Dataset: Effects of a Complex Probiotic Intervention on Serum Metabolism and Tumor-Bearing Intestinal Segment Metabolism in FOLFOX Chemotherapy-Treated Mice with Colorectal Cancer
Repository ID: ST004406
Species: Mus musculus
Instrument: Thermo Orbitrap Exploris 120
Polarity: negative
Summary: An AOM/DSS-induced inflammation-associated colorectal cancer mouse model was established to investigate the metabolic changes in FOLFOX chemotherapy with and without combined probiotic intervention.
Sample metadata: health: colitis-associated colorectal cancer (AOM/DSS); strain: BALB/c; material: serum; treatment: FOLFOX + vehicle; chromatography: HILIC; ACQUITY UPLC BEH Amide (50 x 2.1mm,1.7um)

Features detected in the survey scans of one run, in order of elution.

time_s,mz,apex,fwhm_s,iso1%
186,134.865,3.5e4,8,-
186,238.858,3.3e4,5,-
186,395.854,3.3e4,6,-
186,590.810,3.2e4,3,-
186,161.944,2.9e4,4,-
186,710.772,2.5e4,4,-
186,434.812,2.5e4,5,-
187,162.939,6.5e5,7,-
187,116.035,5.0e5,3,5
187,236.860,1.2e5,6,-
187,216.987,7.5e4,4,-
187,376.905,5.9e4,12,-
187,164.938,4.7e4,6,-
187,158.045,4.5e4,8,-
187,530.849,4.3e4,6,-
187,174.992,4.0e4,13,-
187,493.831,4.0e4,5,-
187,628.824,3.1e4,6,-
187,612.794,3.1e4,6,-
187,451.820,3.0e4,5,-
187,353.843,2.7e4,4,-
187,532.790,2.6e4,3,-
187,178.035,2.1e4,10,-
187,474.882,5.8e4,10,-
187,314.064,5.1e4,9,-
187,103.003,3.9e4,12,-
187,432.872,3.8e4,5,-
187,575.834,2.6e4,6,-
187,201.012,2.4e4,4,-
187,318.863,2.3e4,8,-
187,514.817,2.1e4,6,-
188,196.072,3.3e5,3,-
188,334.895,4.4e4,10,-
188,495.268,3.0e4,5,-
188,477.857,2.2e4,4,-
189,325.088,9.3e4,9,14
189,242.051,8.6e4,9,-
189,236.918,2.4e4,10,-
190,341.083,7.2e5,6,12
190,230.114,9.6e4,3,-
190,413.167,3.4e4,3,-
190,182.057,2.3e4,3,-
191,88.040,8.0e5,3,-
191,131.046,5.9e5,2,-
191,216.023,2.5e5,3,-
191,231.997,1.5e5,2,-
191,173.056,1.1e5,4,-
191,229.023,8.8e4,3,-
191,213.049,7.3e4,3,-
191,364.077,5.3e4,5,23
191,425.123,2.3e4,7,-
192,102.056,1.5e5,5,-
192,229.082,1.4e5,10,10
192,213.113,1.1e5,3,-
192,243.123,5.2e4,2,-
192,278.929,4.3e4,11,-
192,170.942,3.8e4,3,-
192,236.004,3.6e4,10,-
193,307.084,6.2e4,7,-
193,458.909,2.8e4,6,-
194,199.097,1.9e5,3,-
195,201.113,8.1e4,3,-
195,254.015,7.0e4,7,-
195,478.984,3.0e4,4,-
195,235.953,3.7e4,6,-
195,524.938,2.9e4,2,-
197,103.040,6.0e5,3,-
197,717.994,6.8e5,6,-
197,402.999,6.5e5,8,-
197,101.024,4.2e5,13,-
198,956.486,1.9e6,5,-
198,1120.993,1.3e6,4,-
198,127.001,1.3e6,9,-
198,485.001,7.1e5,8,-
198,472.002,5.7e5,7,-
198,96.756,5.6e5,4,-
198,417.035,4.7e5,7,-
198,116.972,4.6e5,3,-
198,264.015,3.6e5,2,-
198,209.003,3.4e5,8,-
199,1038.488,1.9e6,5,37
199,619.018,1.3e6,6,-
199,91.222,1.3e6,5,-
199,1180.049,1.2e6,3,-
199,109.445,7.9e5,5,-
199,1038.990,7.4e5,5,96
199,88.672,6.4e5,3,-
199,94.447,6.3e5,3,-
199,118.557,5.8e5,4,-
199,783.023,5.5e5,4,-
199,70.560,4.5e5,3,-
199,581.040,4.5e5,5,-
199,155.032,4.5e5,3,-
199,137.759,4.1e5,4,-
199,76.256,4.0e5,5,-
199,642.980,2.7e5,7,-
199,455.012,1.9e6,6,-
199,70.449,1.7e6,4,-
199,373.009,1.7e6,7,-
199,97.672,1.6e6,4,-
